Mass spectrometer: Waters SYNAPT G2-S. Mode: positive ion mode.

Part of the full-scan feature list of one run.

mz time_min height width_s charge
246.079 0.64 1.2e3 4 -
247.079 0.64 1.2e3 5 -
218.102 0.64 8.8e2 8 -
148.096 0.64 6.9e2 6 -
363.067 0.64 6.8e2 7 -
199.069 0.64 6.7e2 6 -
219.098 0.64 6.5e2 5 -
212.055 0.64 5.9e2 5 -
248.113 0.66 7.7e3 5 -
429.078 0.66 7.2e3 4 -
527.157 0.66 7.0e3 3 -
1029.292 0.66 4.0e3 3 -
269.053 0.66 3.7e3 4 -
139.097 0.66 3.7e3 5 -
409.075 0.66 3.3e3 4 -
190.107 0.66 3.1e3 6 -
241.031 0.66 2.9e3 4 -
273.155 0.66 2.3e3 4 -
214.070 0.66 2.1e3 4 -
413.105 0.66 2.1e3 4 -
127.086 0.66 1.9e3 9 -
241.081 0.66 1.7e3 4 -
1013.317 0.66 1.5e3 6 -
393.098 0.66 1.3e3 7 -
244.139 0.66 1.2e3 6 -
375.150 0.66 1.1e3 10 -
187.071 0.66 1.1e3 8 -
315.155 0.66 1.1e3 7 -
168.102 0.66 8.2e2 7 -
325.112 0.66 8.1e2 13 -
163.043 0.66 6.0e2 4 -
310.168 0.66 4.3e2 5 -
364.063 0.68 6.7e3 4 -
155.081 0.68 6.7e3 7 1
381.116 0.68 4.0e3 5 -
408.051 0.68 2.7e3 3 -
238.072 0.68 2.4e3 6 -
365.143 0.68 2.3e3 5 -
188.092 0.68 2.1e3 15 -
513.119 0.68 1.9e3 4 -
